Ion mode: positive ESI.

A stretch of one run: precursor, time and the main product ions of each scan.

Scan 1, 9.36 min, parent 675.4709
99.077 <13>
117.090 <11>
118.092 <7>
157.125 <9>
175.137 <8>
186.104 <7>
209.083 <7>
230.146 <7>
243.156 <7>
286.870 <8>
361.226 <8>
395.275 <9>
581.161 <8>
638.456 <7>
665.930 <8>
671.533 <9>
672.441 <7>
672.588 <8>
672.976 <9>
673.504 <14>
673.537 <14>
675.463 <100>

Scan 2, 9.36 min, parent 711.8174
135.109 <12>
175.134 <27>
195.161 <13>
234.824 <11>
265.129 <10>
282.301 <10>
283.258 <18>
390.254 <17>
396.031 <15>
429.263 <12>
431.291 <10>
453.254 <14>
453.356 <11>
538.768 <11>
695.457 <14>
696.450 <12>
708.469 <20>
708.572 <12>
709.478 <19>
709.603 <20>
709.742 <27>
711.814 <100>

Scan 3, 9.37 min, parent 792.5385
101.096 <17>
108.087 <12>
137.107 <15>
173.062 <9>
184.071 <13>
195.147 <16>
227.124 <9>
234.177 <10>
259.011 <9>
321.310 <9>
496.332 <14>
509.352 <9>
563.383 <11>
687.486 <9>
789.531 <52>
789.618 <10>
789.860 <55>
790.184 <18>
790.515 <18>
790.568 <26>
790.612 <24>
792.539 <100>

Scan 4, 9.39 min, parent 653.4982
118.091 <5>
123.042 <5>
148.933 <5>
149.124 <6>
166.129 <6>
175.131 <8>
203.049 <5>
215.151 <5>
267.169 <6>
283.264 <11>
284.280 <6>
333.097 <7>
353.238 <6>
425.210 <6>
431.252 <5>
514.859 <6>
632.642 <5>
650.426 <12>
650.799 <9>
651.399 <6>
651.458 <7>
653.491 <100>

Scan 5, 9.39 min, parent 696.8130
81.031 <49>
115.074 <34>
119.953 <34>
123.078 <36>
173.117 <45>
203.098 <42>
243.150 <36>
272.177 <34>
361.232 <33>
378.199 <37>
430.321 <37>
479.377 <41>
491.296 <59>
518.366 <34>
606.598 <39>
640.435 <42>
641.573 <54>
656.685 <37>
694.390 <68>
695.021 <42>
695.236 <66>
696.806 <100>

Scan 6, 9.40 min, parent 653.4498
153.043 <6>
186.133 <5>
247.833 <5>
248.164 <5>
273.130 <5>
283.262 <11>
336.325 <5>
380.251 <6>
407.922 <5>
441.331 <5>
452.791 <7>
565.388 <5>
594.717 <8>
595.352 <5>
618.503 <5>
650.455 <6>
650.491 <9>
650.599 <5>
651.409 <14>
651.470 <7>
651.525 <5>
653.451 <100>

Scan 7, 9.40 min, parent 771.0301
99.080 <19>
157.122 <18>
173.081 <14>
195.142 <12>
230.118 <12>
257.186 <13>
283.263 <23>
293.201 <11>
362.235 <15>
413.182 <11>
486.302 <21>
554.880 <12>
590.565 <13>
655.749 <11>
712.141 <20>
729.013 <16>
767.483 <12>
767.533 <20>
767.604 <12>
767.799 <11>
768.034 <29>
771.030 <100>

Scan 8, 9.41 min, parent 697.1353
117.089 <13>
186.131 <10>
190.905 <10>
208.138 <12>
215.143 <11>
264.178 <9>
280.163 <9>
283.262 <17>
297.197 <10>
306.205 <9>
316.965 <10>
373.258 <10>
411.243 <12>
427.313 <12>
657.700 <14>
676.546 <14>
679.260 <11>
694.481 <22>
695.228 <10>
695.479 <39>
695.524 <34>
697.139 <100>

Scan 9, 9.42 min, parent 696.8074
89.055 <18>
108.089 <23>
117.091 <31>
154.089 <17>
175.132 <32>
176.139 <15>
190.891 <19>
216.922 <15>
273.065 <15>
301.202 <17>
363.916 <16>
396.249 <16>
410.274 <15>
441.319 <24>
482.330 <15>
631.431 <16>
693.236 <16>
693.839 <19>
694.477 <23>
694.673 <18>
695.231 <32>
696.804 <100>

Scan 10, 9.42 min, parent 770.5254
97.067 <5>
157.130 <5>
203.106 <6>
262.256 <13>
283.267 <13>
318.233 <5>
329.331 <5>
349.246 <8>
374.241 <5>
383.260 <7>
485.278 <7>
497.821 <5>
572.367 <5>
679.452 <5>
711.451 <5>
752.596 <6>
767.137 <8>
767.356 <8>
768.061 <16>
768.537 <5>
768.606 <6>
770.529 <100>

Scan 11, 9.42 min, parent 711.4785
115.068 <15>
166.127 <14>
188.910 <14>
204.152 <14>
269.155 <16>
274.173 <21>
286.854 <15>
287.687 <17>
307.703 <15>
311.200 <18>
311.222 <14>
398.356 <16>
415.980 <15>
481.219 <18>
648.445 <16>
688.353 <16>
695.685 <21>
708.471 <28>
709.496 <22>
709.566 <32>
709.736 <34>
711.480 <100>

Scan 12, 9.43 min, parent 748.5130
160.140 <5>
195.153 <5>
283.259 <12>
344.901 <5>
371.239 <6>
372.750 <5>
387.916 <5>
432.285 <5>
469.287 <6>
682.952 <5>
696.809 <6>
697.148 <7>
740.287 <5>
744.589 <5>
744.817 <5>
745.489 <15>
745.569 <7>
745.840 <19>
746.043 <17>
746.163 <9>
746.533 <17>
748.514 <100>

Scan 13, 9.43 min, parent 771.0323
99.079 <10>
175.133 <10>
215.146 <8>
244.172 <9>
262.253 <25>
263.260 <12>
283.267 <23>
590.551 <18>
642.418 <11>
680.456 <8>
752.600 <8>
766.209 <8>
767.522 <15>
767.585 <8>
767.626 <8>
768.054 <11>
768.283 <7>
768.546 <21>
768.591 <14>
769.057 <11>
769.528 <11>
771.026 <100>

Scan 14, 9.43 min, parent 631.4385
101.065 <10>
117.088 <13>
157.075 <8>
182.994 <9>
195.803 <9>
215.144 <8>
273.195 <8>
283.260 <9>
285.708 <8>
317.178 <24>
426.889 <9>
447.300 <11>
474.060 <8>
534.447 <8>
620.412 <11>
627.972 <9>
628.436 <8>
628.962 <13>
629.367 <16>
629.466 <21>
629.538 <10>
631.442 <100>

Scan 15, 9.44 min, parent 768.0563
165.044 <24>
177.156 <22>
254.157 <20>
262.256 <100>
283.255 <26>
297.327 <20>
301.202 <26>
302.212 <22>
397.298 <22>
453.286 <21>
459.319 <30>
511.608 <23>
590.551 <57>
635.904 <22>
645.909 <23>
682.532 <22>
712.155 <20>
724.999 <20>
752.590 <36>
764.574 <23>
765.011 <30>
765.568 <21>

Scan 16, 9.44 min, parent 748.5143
115.075 <6>
166.132 <4>
230.156 <4>
318.230 <5>
343.139 <4>
441.308 <4>
603.409 <5>
621.441 <4>
697.812 <4>
708.984 <4>
718.453 <4>
745.499 <8>
745.566 <7>
745.612 <7>
745.838 <17>
746.032 <10>
746.149 <9>
746.223 <5>
746.505 <12>
746.535 <11>
746.784 <4>
748.513 <100>

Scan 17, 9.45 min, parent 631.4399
99.074 <9>
117.091 <21>
127.071 <10>
195.149 <10>
196.136 <10>
273.186 <10>
283.122 <8>
307.692 <8>
309.234 <9>
350.261 <8>
357.255 <9>
370.736 <9>
373.321 <8>
391.283 <11>
571.023 <9>
576.332 <9>
628.951 <25>
629.102 <8>
629.383 <16>
629.429 <11>
629.484 <13>
631.445 <100>

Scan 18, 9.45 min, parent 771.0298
97.106 <12>
139.121 <11>
181.088 <13>
259.155 <15>
262.232 <13>
283.262 <14>
327.130 <13>
373.236 <20>
406.296 <14>
471.313 <13>
664.969 <14>
703.165 <14>
711.496 <12>
711.821 <12>
751.396 <13>
752.604 <13>
767.555 <26>
768.037 <14>
768.079 <14>
768.557 <56>
768.615 <13>
771.030 <100>

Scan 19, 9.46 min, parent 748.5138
81.030 <3>
117.091 <4>
123.051 <4>
157.121 <4>
207.122 <3>
283.265 <12>
297.247 <4>
551.338 <4>
643.686 <3>
696.807 <3>
707.230 <4>
733.951 <3>
744.531 <4>
744.589 <3>
745.516 <18>
745.784 <4>
745.840 <13>
746.032 <14>
746.170 <14>
746.454 <5>
746.534 <11>
748.512 <100>

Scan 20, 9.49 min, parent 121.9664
83.060 <21>
93.069 <19>
121.965 <100>

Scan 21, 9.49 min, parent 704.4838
123.040 <5>
175.132 <4>
177.121 <7>
215.149 <4>
225.076 <4>
233.813 <5>
243.154 <4>
283.269 <6>
330.891 <4>
357.903 <5>
407.245 <5>
612.411 <4>
649.435 <6>
678.456 <6>
695.275 <5>
701.441 <8>
701.518 <6>
701.660 <4>
701.799 <5>
702.008 <11>
702.549 <5>
704.482 <100>

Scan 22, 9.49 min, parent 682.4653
90.978 <7>
99.082 <5>
117.088 <7>
153.059 <7>
175.132 <8>
181.079 <6>
215.132 <5>
219.242 <5>
226.160 <5>
273.192 <10>
283.257 <7>
340.907 <5>
352.252 <5>
401.244 <7>
423.353 <5>
467.817 <8>
489.297 <5>
679.543 <7>
679.607 <6>
680.447 <7>
680.507 <9>
682.464 <100>

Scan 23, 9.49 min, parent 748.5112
131.055 <7>
289.245 <8>
308.966 <8>
391.215 <9>
447.283 <7>
465.821 <7>
581.443 <8>
627.758 <8>
697.138 <8>
703.755 <8>
704.696 <7>
711.751 <8>
736.545 <7>
744.509 <7>
745.397 <8>
745.516 <44>
745.839 <48>
746.041 <24>
746.168 <48>
746.521 <20>
746.909 <8>
748.514 <100>

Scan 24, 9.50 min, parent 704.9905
235.146 <8>
242.817 <10>
248.831 <7>
271.084 <7>
271.198 <7>
283.263 <27>
284.264 <14>
285.066 <7>
305.862 <7>
357.227 <9>
393.721 <8>
404.225 <7>
554.395 <8>
701.519 <8>
702.010 <23>
702.199 <7>
702.511 <12>
702.802 <9>
702.990 <7>
703.223 <15>
703.473 <24>
704.991 <100>

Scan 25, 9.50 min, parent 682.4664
117.089 <8>
175.132 <4>
175.152 <4>
206.138 <4>
215.142 <7>
267.168 <5>
283.257 <15>
315.876 <6>
341.205 <4>
346.183 <4>
385.231 <5>
391.298 <6>
401.243 <16>
402.229 <4>
410.174 <5>
644.366 <5>
670.210 <5>
679.573 <6>
680.368 <5>
680.517 <7>
680.562 <6>
682.473 <100>

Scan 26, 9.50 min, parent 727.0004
117.084 <10>
166.125 <7>
206.130 <7>
255.218 <8>
292.298 <9>
295.153 <7>
295.196 <10>
375.245 <8>
399.263 <7>
443.324 <8>
469.295 <10>
474.817 <7>
575.377 <7>
656.587 <7>
685.451 <9>
686.417 <10>
723.468 <9>
723.585 <8>
724.062 <10>
724.495 <14>
725.500 <7>
727.002 <100>

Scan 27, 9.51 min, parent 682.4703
80.948 <5>
162.903 <2>
173.084 <4>
215.149 <3>
222.134 <3>
283.263 <6>
330.733 <3>
331.234 <3>
332.212 <3>
333.208 <3>
401.236 <4>
429.289 <3>
580.042 <3>
593.912 <3>
666.575 <3>
676.658 <4>
679.367 <3>
679.440 <5>
680.006 <7>
680.215 <3>
680.493 <5>
682.468 <100>

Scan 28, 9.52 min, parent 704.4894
87.049 <4>
99.112 <4>
115.078 <4>
173.077 <4>
215.150 <5>
259.166 <3>
283.265 <10>
293.204 <5>
407.307 <4>
427.307 <3>
540.830 <4>
679.473 <5>
682.128 <6>
685.931 <4>
700.806 <3>
701.502 <5>
702.008 <16>
702.072 <4>
702.495 <7>
702.532 <11>
702.733 <10>
704.487 <100>

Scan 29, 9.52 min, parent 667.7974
101.094 <32>
117.091 <13>
179.187 <14>
210.819 <12>
215.155 <23>
233.178 <22>
253.288 <13>
279.703 <13>
291.209 <18>
397.179 <15>
399.225 <12>
563.382 <14>
572.404 <13>
601.387 <12>
610.267 <13>
615.084 <15>
621.424 <16>
659.151 <13>
665.474 <24>
665.559 <29>
665.707 <18>
667.792 <100>

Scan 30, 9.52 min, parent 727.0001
87.052 <10>
133.087 <16>
175.133 <11>
273.195 <13>
283.269 <26>
298.875 <12>
311.949 <13>
335.232 <14>
361.037 <11>
496.273 <10>
505.314 <15>
667.784 <13>
668.121 <11>
681.370 <12>
685.438 <12>
696.584 <11>
723.997 <15>
724.506 <47>
725.020 <38>
725.388 <12>
725.466 <12>
727.002 <100>

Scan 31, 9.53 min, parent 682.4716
81.028 <3>
99.073 <3>
133.086 <3>
137.105 <5>
155.071 <4>
195.150 <3>
215.144 <2>
228.814 <3>
248.166 <2>
283.265 <6>
287.190 <3>
401.230 <4>
429.281 <2>
431.275 <3>
512.214 <3>
621.411 <3>
622.390 <3>
661.616 <2>
679.436 <7>
679.998 <11>
680.484 <10>
682.470 <100>

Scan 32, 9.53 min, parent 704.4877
137.061 <7>
227.200 <4>
247.860 <6>
283.263 <8>
284.268 <5>
292.687 <4>
322.209 <4>
327.251 <4>
328.323 <4>
375.191 <4>
386.220 <4>
414.291 <4>
415.294 <4>
525.853 <4>
642.825 <4>
656.078 <4>
671.453 <4>
702.011 <8>
702.438 <4>
702.703 <4>
702.743 <4>
704.490 <100>

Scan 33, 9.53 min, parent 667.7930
81.028 <15>
175.140 <9>
195.096 <9>
206.139 <8>
214.130 <10>
215.149 <19>
224.184 <8>
251.125 <8>
281.257 <11>
283.266 <11>
287.188 <10>
371.223 <9>
385.214 <13>
621.411 <10>
622.026 <11>
665.406 <11>
665.450 <13>
665.503 <14>
665.551 <28>
665.583 <21>
665.953 <12>
667.785 <100>

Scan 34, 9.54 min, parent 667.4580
108.084 <7>
117.089 <11>
193.101 <6>
195.800 <8>
196.142 <7>
215.143 <11>
247.153 <6>
283.263 <11>
322.225 <6>
331.225 <6>
361.242 <6>
385.233 <6>
430.285 <12>
438.306 <6>
439.310 <8>
497.079 <6>
547.355 <6>
638.441 <8>
664.466 <18>
665.461 <12>
665.555 <12>
667.454 <100>

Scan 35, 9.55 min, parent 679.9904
81.074 <29>
117.087 <27>
175.133 <35>
189.989 <27>
281.850 <46>
283.263 <100>
305.221 <43>
349.259 <27>
359.119 <30>
371.353 <36>
395.031 <27>
500.337 <34>
505.331 <68>
510.016 <27>
549.387 <32>
551.366 <28>
676.388 <33>
676.492 <32>
677.446 <59>
678.132 <30>
678.304 <50>
679.997 <52>

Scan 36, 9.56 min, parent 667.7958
99.088 <6>
108.086 <9>
166.125 <5>
227.130 <5>
232.171 <5>
264.268 <6>
283.267 <6>
299.883 <5>
313.231 <5>
389.257 <6>
551.323 <5>
632.424 <5>
634.036 <5>
650.036 <5>
661.903 <5>
664.475 <12>
664.951 <8>
665.457 <11>
665.566 <13>
666.198 <6>
666.236 <5>
667.791 <100>

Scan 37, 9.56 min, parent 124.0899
82.052 <61>
83.058 <100>

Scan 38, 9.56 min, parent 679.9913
90.062 <47>
117.091 <47>
203.062 <44>
240.241 <53>
283.263 <100>
284.251 <49>
286.859 <51>
387.260 <47>
452.781 <47>
453.669 <53>
516.950 <46>
565.123 <47>
634.925 <47>
647.353 <43>
661.566 <47>
676.800 <47>
677.120 <53>
677.396 <76>
677.464 <83>
677.538 <66>
677.592 <43>
678.025 <44>

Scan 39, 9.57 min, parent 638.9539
82.940 <30>
97.093 <17>
133.088 <23>
148.936 <22>
169.028 <17>
178.119 <17>
207.133 <20>
228.150 <17>
264.258 <19>
280.271 <16>
283.259 <29>
288.192 <23>
293.131 <20>
375.235 <21>
621.597 <16>
630.640 <18>
635.457 <37>
635.511 <21>
635.972 <30>
636.560 <30>
637.373 <22>
638.951 <100>

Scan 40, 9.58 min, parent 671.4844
108.083 <8>
208.019 <9>
235.160 <8>
275.184 <8>
283.263 <17>
327.120 <9>
389.256 <11>
471.251 <11>
555.007 <8>
664.705 <9>
667.448 <17>
667.677 <9>
667.790 <100>
668.127 <71>
668.456 <95>
668.564 <11>
668.792 <21>
669.005 <11>
669.120 <19>
669.363 <13>
669.508 <13>
669.549 <14>

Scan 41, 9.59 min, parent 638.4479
114.968 <3>
196.080 <3>
221.102 <3>
243.141 <4>
283.267 <6>
293.187 <3>
318.236 <3>
385.236 <3>
414.186 <4>
497.829 <3>
610.953 <3>
614.996 <4>
619.529 <4>
621.443 <4>
635.405 <4>
635.444 <7>
635.504 <4>
635.962 <5>
636.286 <3>
636.425 <8>
636.485 <6>
638.446 <100>

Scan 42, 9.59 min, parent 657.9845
117.089 <38>
186.123 <98>
244.165 <75>
247.829 <100>
248.163 <38>
283.269 <100>
291.218 <46>
306.210 <59>
313.195 <38>
336.998 <37>
380.246 <64>
438.278 <47>
465.281 <61>
496.332 <46>
496.819 <46>
503.299 <47>
525.841 <55>
567.207 <39>
654.959 <58>
655.369 <37>
656.303 <42>
657.980 <95>

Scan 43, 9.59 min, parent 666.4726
168.124 <42>
267.181 <40>
306.207 <79>
314.202 <38>
331.140 <51>
368.235 <37>
409.755 <66>
445.267 <44>
447.293 <58>
496.330 <42>
545.034 <44>
574.411 <41>
638.436 <51>
661.464 <44>
663.095 <50>
663.275 <43>
663.467 <100>
663.560 <41>
664.414 <42>
664.461 <60>
664.515 <48>
664.946 <59>

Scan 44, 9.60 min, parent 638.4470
127.136 <4>
133.090 <8>
183.059 <4>
188.108 <5>
235.127 <7>
249.079 <5>
281.135 <4>
283.261 <6>
284.267 <4>
293.123 <4>
297.112 <5>
308.258 <4>
323.089 <4>
423.324 <4>
485.328 <4>
525.266 <5>
607.390 <4>
635.165 <5>
636.224 <3>
636.433 <7>
636.473 <16>
638.445 <100>

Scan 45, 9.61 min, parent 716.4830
97.062 <9>
161.016 <10>
161.097 <10>
177.098 <11>
201.047 <14>
267.182 <10>
275.271 <9>
313.199 <10>
348.131 <10>
380.241 <11>
431.291 <10>
443.198 <11>
549.346 <10>
581.401 <10>
649.377 <10>
660.457 <10>
713.372 <10>
713.595 <14>
713.717 <18>
714.225 <12>
714.530 <19>
716.486 <100>

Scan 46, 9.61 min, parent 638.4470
85.104 <2>
264.284 <3>
282.299 <2>
283.262 <4>
284.265 <2>
305.142 <2>
323.234 <2>
330.241 <2>
363.036 <2>
465.426 <2>
496.319 <2>
571.388 <2>
574.484 <2>
619.327 <2>
634.921 <3>
635.179 <2>
635.415 <2>
635.941 <2>
635.985 <5>
636.123 <2>
636.469 <6>
638.449 <100>

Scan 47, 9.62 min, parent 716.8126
99.072 <30>
175.144 <22>
287.176 <20>
305.879 <28>
375.368 <19>
429.296 <16>
453.297 <17>
540.335 <20>
541.004 <21>
554.372 <20>
589.877 <16>
597.866 <16>
651.941 <17>
678.102 <17>
691.467 <18>
712.463 <16>
714.253 <21>
714.340 <17>
715.037 <19>
715.157 <17>
715.312 <23>
716.823 <100>

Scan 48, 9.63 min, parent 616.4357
212.913 <24>
227.928 <23>
228.911 <22>
241.943 <17>
243.940 <17>
245.938 <21>
246.921 <20>
247.930 <29>
254.929 <21>
269.937 <49>
274.933 <17>
287.950 <17>
289.942 <24>
331.950 <26>
393.968 <24>
415.967 <20>
455.991 <18>
475.997 <19>
477.992 <39>
540.001 <70>
558.010 <19>
616.431 <100>

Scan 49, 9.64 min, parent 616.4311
227.925 <19>
229.923 <11>
232.921 <16>
243.944 <9>
245.939 <16>
247.932 <12>
269.936 <16>
285.951 <10>
287.945 <22>
289.940 <13>
331.952 <16>
333.944 <10>
351.958 <9>
393.976 <15>
455.986 <10>
475.993 <16>
477.988 <12>
540.008 <27>
558.013 <11>
613.961 <11>
614.478 <11>
616.435 <100>

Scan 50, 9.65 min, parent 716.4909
99.080 <10>
132.990 <8>
157.103 <9>
181.083 <10>
193.011 <8>
195.803 <8>
273.206 <8>
337.211 <8>
367.240 <10>
370.972 <9>
409.269 <8>
679.451 <9>
684.481 <12>
706.806 <9>
712.542 <9>
713.451 <12>
713.575 <9>
713.739 <11>
714.133 <8>
714.511 <16>
714.907 <17>
716.487 <100>

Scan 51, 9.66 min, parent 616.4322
212.915 <11>
225.932 <8>
227.927 <13>
228.909 <6>
229.921 <16>
245.936 <8>
247.931 <13>
254.932 <6>
267.943 <8>
269.933 <14>
284.263 <6>
287.945 <11>
289.941 <8>
290.923 <7>
331.950 <16>
351.962 <8>
393.972 <15>
413.976 <12>
475.991 <8>
540.006 <34>
558.015 <10>
616.433 <100>

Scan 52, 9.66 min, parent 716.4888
111.082 <7>
230.156 <7>
242.774 <7>
249.154 <7>
267.187 <8>
282.187 <8>
325.161 <7>
373.232 <10>
389.200 <7>
409.364 <8>
459.113 <7>
547.264 <8>
548.077 <8>
636.433 <8>
683.492 <8>
692.112 <9>
713.311 <13>
713.490 <10>
713.565 <12>
714.531 <9>
714.620 <8>
716.491 <100>

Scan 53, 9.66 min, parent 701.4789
117.088 <12>
177.115 <15>
186.120 <11>
209.079 <12>
247.830 <16>
277.191 <12>
292.947 <17>
374.054 <12>
413.497 <12>
466.287 <12>
467.311 <13>
470.253 <12>
487.831 <11>
554.399 <11>
692.769 <11>
694.477 <12>
697.472 <14>
697.782 <12>
698.503 <14>
698.957 <22>
699.820 <21>
701.482 <100>

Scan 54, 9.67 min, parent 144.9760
121.965 <100>
123.965 <3>
131.961 <40>
133.961 <2>

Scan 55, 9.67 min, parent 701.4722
87.042 <13>
108.086 <33>
115.075 <17>
117.089 <35>
118.090 <13>
167.092 <18>
247.049 <13>
251.123 <14>
262.841 <15>
275.335 <15>
316.845 <16>
351.215 <18>
392.244 <17>
427.357 <17>
431.701 <16>
449.316 <19>
484.361 <14>
496.812 <18>
570.832 <14>
671.442 <14>
698.586 <16>
701.480 <100>

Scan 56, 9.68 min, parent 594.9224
109.072 <10>
137.058 <11>
151.089 <12>
255.121 <11>
309.192 <15>
310.305 <28>
356.280 <12>
407.207 <11>
408.005 <11>
428.992 <11>
484.357 <13>
488.818 <11>
519.335 <14>
537.265 <16>
587.406 <11>
588.540 <11>
591.301 <11>
591.678 <10>
591.867 <12>
592.387 <18>
593.394 <18>
594.922 <100>

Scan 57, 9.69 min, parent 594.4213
85.063 <4>
90.974 <3>
101.068 <5>
198.863 <3>
200.951 <4>
231.061 <4>
281.291 <4>
282.255 <3>
310.335 <4>
362.276 <3>
366.137 <4>
409.034 <3>
412.358 <4>
419.210 <5>
486.259 <3>
550.833 <3>
560.636 <6>
591.260 <6>
591.413 <8>
591.461 <3>
592.395 <3>
594.422 <100>

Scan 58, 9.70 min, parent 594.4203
123.043 <4>
133.102 <3>
156.113 <4>
251.128 <4>
272.933 <3>
281.140 <3>
283.264 <4>
288.150 <3>
299.079 <5>
392.259 <6>
428.233 <4>
441.300 <3>
516.278 <5>
532.500 <4>
551.020 <4>
556.037 <3>
567.993 <3>
582.517 <4>
590.599 <4>
591.588 <7>
592.369 <4>
594.424 <100>

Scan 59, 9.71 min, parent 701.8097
181.125 <16>
184.924 <12>
186.125 <12>
254.168 <11>
325.220 <12>
326.703 <12>
351.232 <11>
438.783 <13>
463.475 <13>
480.313 <13>
487.319 <13>
519.064 <13>
525.848 <13>
537.058 <13>
606.398 <12>
610.088 <13>
622.772 <12>
680.476 <17>
696.491 <12>
698.992 <14>
699.838 <12>
701.815 <100>

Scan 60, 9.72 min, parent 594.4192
80.950 <6>
139.067 <6>
177.114 <8>
211.094 <7>
229.070 <9>
231.221 <7>
238.113 <7>
279.084 <7>
283.276 <10>
306.287 <7>
310.315 <8>
368.327 <7>
377.213 <7>
427.175 <7>
463.303 <7>
535.118 <7>
590.467 <9>
591.395 <7>
591.614 <13>
591.943 <19>
592.406 <17>
594.422 <100>
